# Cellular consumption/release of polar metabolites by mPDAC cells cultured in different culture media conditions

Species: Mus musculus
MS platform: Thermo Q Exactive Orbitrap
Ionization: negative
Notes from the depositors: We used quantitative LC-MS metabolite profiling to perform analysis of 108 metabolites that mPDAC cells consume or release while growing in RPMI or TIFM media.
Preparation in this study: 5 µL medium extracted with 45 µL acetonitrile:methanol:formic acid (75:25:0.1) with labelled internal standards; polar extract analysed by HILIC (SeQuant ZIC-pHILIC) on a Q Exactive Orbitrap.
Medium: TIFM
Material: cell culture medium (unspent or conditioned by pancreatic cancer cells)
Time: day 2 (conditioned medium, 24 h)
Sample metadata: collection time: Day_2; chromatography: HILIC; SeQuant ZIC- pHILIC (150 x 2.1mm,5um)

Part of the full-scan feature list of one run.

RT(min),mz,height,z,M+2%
10.74,166.016,5.5e4,-,-
10.74,295.000,3.1e4,-,-
10.74,350.359,3.1e4,-,-
10.74,158.589,2.5e4,-,-
10.74,188.427,2.2e4,-,-
10.74,320.558,2.1e4,-,-
10.76,173.039,2.2e5,-,-
10.76,274.107,1.0e5,-,-
10.76,353.152,8.3e4,-,-
10.76,306.998,5.5e4,-,-
10.76,128.046,4.6e4,-,-
10.76,181.054,4.4e4,-,-
10.76,196.040,4.1e4,-,-
10.76,285.021,2.8e4,-,-
10.76,242.963,2.8e4,-,-
10.76,98.805,2.4e4,-,-
10.76,294.404,2.3e4,-,-
10.76,260.757,2.2e4,-,-
10.76,92.471,2.0e4,-,-
10.78,118.042,1.7e5,-,-
10.78,78.960,1.0e5,-,-
10.78,183.051,9.5e4,-,-
10.78,302.987,5.0e4,-,-
10.78,117.058,3.0e4,-,-
10.78,179.040,2.5e4,-,-
10.78,307.102,2.4e4,-,-
10.78,127.062,2.1e4,-,-
10.80,163.036,2.4e5,-,-
10.80,87.009,1.6e5,-,-
10.80,355.013,7.2e4,-,-
10.80,129.025,5.9e4,-,-
10.80,124.003,2.6e4,-,-
10.80,184.969,2.2e4,-,-
10.80,73.049,2.1e4,-,-
10.82,313.131,5.6e4,-,-
10.82,167.059,3.6e4,-,-
10.82,327.987,2.0e4,-,-
10.84,296.040,1.7e5,1,-
10.84,147.025,1.0e5,-,-
10.84,232.012,8.9e4,-,-
10.84,328.984,7.0e4,-,-
10.84,192.020,6.7e4,-,-
10.84,250.009,4.6e4,-,-
10.84,142.052,3.7e4,-,-
10.84,210.093,2.5e4,-,-
10.84,311.064,2.2e4,-,-
10.84,115.971,2.0e4,-,-
10.86,104.036,1.7e5,-,-
10.86,180.062,1.7e5,-,-
10.86,251.005,1.4e5,-,-
10.86,203.069,8.6e4,-,-
10.86,134.037,5.9e4,-,-
10.86,151.045,4.6e4,-,-
10.86,295.069,4.0e4,-,-
10.86,184.970,3.6e4,-,-
10.86,154.052,2.7e4,-,-
10.86,272.005,2.3e4,-,-
10.87,623.138,1.2e5,-,-
10.87,99.010,1.1e5,-,-
10.87,325.031,8.9e4,-,-
10.87,132.924,6.0e4,-,-
10.87,94.991,4.8e4,-,-
10.87,157.125,2.3e4,-,-
10.89,290.987,6.8e4,-,-
10.89,637.928,4.1e4,-,-
10.89,159.068,2.6e4,-,-
10.89,160.951,2.4e4,-,-
10.89,228.934,2.2e4,-,-
10.89,200.953,2.1e4,-,-
10.91,320.998,1.6e5,-,-
10.91,113.056,7.7e4,-,-
10.91,278.003,6.6e4,-,-
10.91,334.960,3.0e4,-,-
10.91,160.084,3.0e4,-,-
10.91,164.094,2.2e4,-,-
10.93,281.110,1.1e5,-,-
10.93,281.013,9.4e4,-,-
10.93,297.975,8.1e4,-,-
10.93,168.992,8.1e4,-,-
10.93,122.969,5.4e4,-,-
10.93,166.959,5.0e4,-,-
10.93,172.966,3.9e4,-,-
10.93,346.994,3.1e4,-,-
10.93,116.532,2.2e4,-,-
10.93,350.365,2.2e4,-,-
10.93,340.994,2.0e4,-,-
10.95,154.063,1.1e5,-,-
10.95,131.047,5.7e4,-,-
10.95,398.975,3.9e4,-,-
10.95,292.894,3.9e4,-,-
10.95,94.993,3.4e4,-,-
10.95,132.037,3.0e4,-,-
10.95,411.093,2.8e4,-,-
10.95,78.920,2.3e4,-,-
10.95,103.041,2.1e4,-,-
10.97,310.904,1.4e5,-,-
10.97,94.984,1.0e5,-,-
10.97,263.099,4.9e4,-,-
10.97,155.948,4.8e4,-,-
10.97,311.904,3.2e4,-,-
10.97,80.917,3.0e4,-,-
10.97,166.027,2.5e4,-,-
10.97,397.992,2.5e4,-,-
10.97,194.942,2.2e4,-,-
10.97,134.974,2.1e4,-,-
10.97,159.426,2.1e4,-,-
10.97,300.979,2.0e4,-,-
10.99,320.014,1.6e5,-,-
10.99,210.933,1.4e5,-,-
10.99,233.926,9.2e4,-,-
10.99,116.930,8.0e4,-,-
10.99,276.934,7.3e4,-,-
10.99,286.914,6.6e4,-,-
10.99,234.923,6.2e4,-,-
10.99,188.941,5.1e4,-,-
10.99,236.955,5.0e4,-,-
10.99,293.178,4.7e4,-,-
10.99,94.994,4.4e4,-,-
10.99,298.916,3.8e4,-,-
10.99,263.146,3.6e4,-,-
10.99,288.911,3.5e4,-,-
10.99,237.952,3.4e4,-,-
10.99,209.936,3.4e4,-,-
10.99,156.945,2.9e4,-,-
10.99,142.918,2.8e4,-,-
10.99,211.933,2.0e4,-,-
11.01,313.933,7.7e4,-,-
11.01,252.886,6.4e4,-,-
11.01,94.973,4.6e4,-,-
11.01,336.901,3.4e4,-,-
11.01,195.907,3.2e4,-,-
11.01,233.976,2.0e4,-,-
11.01,132.026,2.0e4,-,-
11.03,261.001,3.2e4,-,-
11.03,162.961,2.8e4,-,-
11.03,123.990,2.7e4,-,-
11.03,103.016,2.1e4,-,-
11.03,269.015,2.1e4,-,-
11.05,194.908,2.0e5,-,-
11.05,254.884,7.2e4,-,-
11.05,286.164,5.5e4,-,-
11.05,138.049,3.5e4,-,-
11.05,140.920,3.4e4,-,-
11.05,164.985,3.0e4,-,-
11.05,267.960,2.6e4,-,-
11.05,248.204,2.4e4,-,-
11.05,246.029,2.3e4,-,-
11.07,94.985,9.7e4,-,-
11.07,172.027,5.9e4,-,-
11.07,94.990,4.2e4,-,-
11.07,423.967,3.1e4,-,-
11.07,233.080,2.0e4,-,-
11.09,105.039,2.4e5,-,-
11.09,78.960,2.1e5,-,-
11.09,160.027,2.1e5,-,-
11.09,149.029,1.7e5,-,-
11.09,396.960,1.6e5,-,-
11.09,323.999,1.6e5,-,-
11.09,161.995,7.6e4,-,-
11.09,223.996,6.4e4,-,-
11.09,201.988,5.6e4,-,-
11.09,144.032,5.2e4,-,-
11.09,249.028,5.0e4,-,-
11.09,152.036,4.7e4,-,-
11.09,277.966,4.5e4,-,-
11.09,637.944,3.5e4,-,-
11.09,116.036,2.9e4,-,-
11.09,391.958,2.7e4,-,-
11.09,173.011,2.5e4,-,-
11.09,94.994,2.3e4,-,-
11.11,217.991,1.0e5,-,-
11.11,295.969,6.2e4,-,-
11.11,344.979,6.2e4,-,-
11.11,236.025,5.7e4,-,-
11.11,303.015,5.4e4,-,-
11.11,120.013,3.6e4,-,-
11.11,324.998,3.0e4,-,-
11.11,304.119,2.8e4,-,-
11.11,553.762,2.8e4,-,-
11.11,188.094,2.1e4,-,-
11.13,76.971,2.4e5,-,-
11.13,306.992,2.1e5,-,-
11.13,254.063,2.1e5,-,-
11.13,281.033,1.3e5,-,-
11.13,384.970,1.1e5,-,-
11.13,402.981,1.1e5,-,-
11.13,375.037,1.1e5,-,-
11.13,245.032,5.1e4,-,-
11.13,352.112,5.1e4,-,-
11.13,480.958,4.9e4,-,-
11.13,192.025,4.8e4,-,-
11.13,297.958,4.7e4,-,-
11.13,400.993,3.3e4,-,-
11.13,209.069,3.3e4,-,-
11.13,270.970,2.5e4,-,-
11.13,158.945,2.0e4,-,-
11.15,330.904,2.3e5,-,-
11.15,348.915,1.9e5,-,-
11.15,234.916,1.2e5,-,-
11.15,386.959,1.0e5,-,-
11.15,270.937,9.4e4,-,-
11.15,236.046,8.6e4,-,-
11.15,334.102,7.3e4,-,-
11.15,259.973,7.2e4,-,-
11.15,357.950,5.5e4,-,-
11.15,248.010,5.3e4,-,-
11.15,476.989,3.3e4,-,-
11.15,138.981,3.2e4,-,-
11.15,345.011,3.2e4,-,-
11.15,141.010,2.8e4,-,-
11.15,274.874,2.5e4,-,-
11.15,256.238,2.4e4,-,-
11.15,194.998,2.1e4,-,-
11.17,314.883,2.5e5,-,-
11.17,272.926,1.3e5,-,-
11.17,335.968,9.7e4,-,-
11.17,279.024,2.7e4,-,-
11.17,176.945,2.6e4,-,-
11.17,159.430,2.0e4,-,-
11.19,352.893,2.1e5,-,-
11.19,424.969,1.1e5,-,-
11.19,433.946,8.1e4,-,-
11.19,96.960,6.6e4,-,-
11.19,553.906,4.0e4,-,-
11.19,455.928,3.4e4,-,-
11.19,672.945,3.2e4,-,-
11.19,154.089,2.1e4,-,-
11.19,219.980,2.0e4,-,-
11.21,96.978,1.2e5,-,-
11.21,135.946,4.7e4,-,-
11.21,651.884,4.7e4,-,-
11.21,555.870,2.0e4,-,-
11.23,96.967,2.2e5,-,-
11.23,531.923,1.1e5,-,-
11.23,629.903,7.7e4,-,-
11.23,727.881,4.7e4,-,-
11.23,96.982,4.1e4,-,-
11.23,180.902,2.1e4,-,-
11.25,96.963,4.8e4,-,-
11.25,749.865,4.4e4,-,-
11.25,106.015,3.1e4,-,-
11.25,358.890,2.5e4,-,-
11.25,825.859,2.3e4,-,-
11.27,140.978,9.3e4,-,-
11.27,201.978,7.9e4,-,-
11.27,158.927,6.4e4,-,-
11.27,178.942,4.3e4,-,-
11.27,91.031,3.8e4,-,-
11.27,185.966,3.0e4,-,-
11.27,335.882,2.7e4,-,-
11.29,412.886,2.4e5,-,-
11.29,118.953,2.0e5,-,-
11.29,510.864,1.9e5,-,-
11.29,216.930,1.7e5,-,-
11.29,314.908,1.6e5,-,-
11.29,432.860,1.6e5,-,-
11.29,180.953,8.5e4,-,-
11.29,200.945,7.6e4,-,-
11.29,392.908,5.5e4,-,-
11.29,212.892,2.9e4,-,-
11.29,474.817,2.7e4,-,-
11.29,294.874,2.4e4,-,-
11.29,572.794,2.3e4,-,-
11.29,91.023,2.2e4,-,-
11.29,86.014,2.2e4,-,-
11.29,73.233,2.1e4,-,-
11.31,414.849,1.7e5,-,-
11.31,136.025,1.3e5,-,-
11.31,586.859,1.3e5,-,-
11.31,103.005,1.1e5,-,-
11.31,706.821,9.0e4,-,-
11.31,145.052,2.1e4,-,-
11.31,662.412,2.0e4,-,-
11.33,168.992,1.3e5,-,-
11.33,266.970,6.6e4,-,-
11.33,326.063,4.6e4,-,-
11.33,88.005,4.2e4,-,-
11.33,684.838,3.9e4,-,-
11.33,340.994,2.9e4,-,-
11.33,198.920,2.8e4,-,-
11.33,74.202,2.0e4,-,-
11.35,328.971,1.7e5,-,-
11.35,608.841,1.4e5,-,-
11.35,136.963,1.0e5,-,-
11.35,137.024,7.2e4,-,-
11.35,828.743,3.7e4,-,-
11.35,96.958,3.0e4,-,-
11.37,159.482,7.7e4,-,-
11.37,804.796,5.6e4,-,-
11.37,130.088,3.6e4,-,-
11.37,728.802,3.4e4,-,-
11.37,85.186,3.2e4,-,-
11.39,238.979,1.4e5,-,-
11.39,159.486,8.5e4,-,-
11.39,632.788,6.3e4,-,-
11.39,340.923,5.2e4,-,-
11.39,630.825,4.2e4,-,-
11.39,244.966,4.1e4,-,-
11.39,115.957,3.9e4,-,-
11.39,166.996,3.5e4,-,-
11.39,98.798,3.5e4,-,-
11.39,378.890,2.6e4,-,-
11.41,637.931,8.2e4,-,-
11.41,352.917,6.9e4,-,-
11.41,553.755,6.6e4,-,-
11.41,360.120,4.5e4,-,-
11.41,216.296,4.2e4,-,-
11.41,294.404,4.2e4,-,-
11.41,256.743,3.9e4,-,-
11.41,245.159,3.5e4,-,-
11.41,287.175,3.5e4,-,-
11.41,94.773,3.2e4,-,-
11.41,107.594,3.1e4,-,-
11.41,71.501,3.1e4,-,-
11.41,80.141,3.0e4,-,-
11.41,90.031,2.9e4,-,-
11.41,552.957,2.8e4,-,-
11.41,86.022,2.6e4,-,-
11.41,74.531,2.4e4,-,-
11.43,279.037,2.4e5,-,-
11.43,72.994,1.1e5,-,-
11.43,87.009,8.7e4,-,-
11.43,454.980,7.7e4,-,-
11.43,534.808,7.4e4,-,-
11.43,662.400,6.5e4,-,-
11.43,365.016,6.3e4,-,-
11.43,532.845,5.6e4,-,-
11.43,159.544,4.6e4,-,-
11.43,271.051,4.5e4,-,-
11.43,159.012,4.5e4,-,-
11.43,188.434,4.4e4,-,-
11.43,271.320,4.3e4,-,-
11.43,119.312,4.1e4,-,-
11.43,115.603,3.8e4,-,-
11.43,128.692,3.8e4,-,-
11.43,278.923,3.7e4,-,-
11.43,312.985,3.7e4,-,-
11.43,168.752,3.7e4,-,-
11.43,96.132,3.7e4,-,-
11.43,92.471,3.6e4,-,-
11.43,197.527,3.6e4,-,-
11.43,271.344,3.5e4,-,-
11.43,109.795,3.4e4,-,-
11.43,146.692,3.3e4,-,-
11.43,232.613,3.1e4,-,-
11.43,829.241,3.1e4,-,-
11.43,98.804,3.0e4,-,-
11.43,350.356,2.9e4,-,-
11.43,312.354,2.6e4,-,-
11.43,74.205,2.6e4,-,-
11.43,78.090,2.6e4,-,-
11.43,74.219,2.5e4,-,-
11.43,72.391,2.1e4,-,-
11.45,274.027,2.4e5,-,-
11.45,163.114,8.0e4,-,-
11.45,865.164,6.1e4,-,-
11.45,350.363,5.2e4,-,-
11.45,188.417,4.6e4,-,-
11.45,586.761,4.3e4,-,-
11.45,184.704,4.2e4,-,-
11.45,294.401,4.1e4,-,-
11.45,237.983,3.5e4,-,-
11.45,436.950,3.4e4,-,-
11.45,104.414,3.4e4,-,-
11.45,105.986,3.3e4,-,-
11.45,301.903,3.2e4,-,-
11.45,237.872,3.0e4,-,-
11.45,93.007,3.0e4,-,-
11.45,85.184,2.9e4,-,-
11.45,97.989,2.9e4,-,-
11.45,115.920,2.8e4,-,-
11.45,99.418,2.8e4,-,-
11.45,88.799,2.8e4,-,-
11.45,89.206,2.6e4,-,-
11.45,340.769,2.5e4,-,-
11.45,81.552,2.5e4,-,-
11.45,102.876,2.4e4,-,-
11.45,97.521,2.1e4,-,-
11.47,357.002,2.3e5,1,-
11.47,133.035,1.9e5,-,-
11.47,132.994,1.6e5,-,-
11.47,267.038,1.5e5,-,-
11.47,159.488,1.0e5,-,-
11.47,85.013,8.5e4,-,-
11.47,308.994,7.4e4,-,-
11.47,278.040,6.9e4,-,-
11.47,434.868,5.7e4,-,-
11.47,753.661,5.2e4,-,-
11.47,159.428,5.1e4,-,-
11.47,454.842,4.9e4,-,-
11.47,523.371,4.8e4,-,-
11.47,386.972,3.8e4,-,-
11.47,469.732,3.6e4,-,-
11.47,221.008,3.6e4,-,-
11.47,340.907,3.6e4,-,-
11.47,162.539,3.4e4,-,-
11.47,506.351,3.3e4,-,-
11.47,98.800,3.3e4,-,-
11.47,111.491,3.1e4,-,-
11.47,227.529,3.0e4,-,-
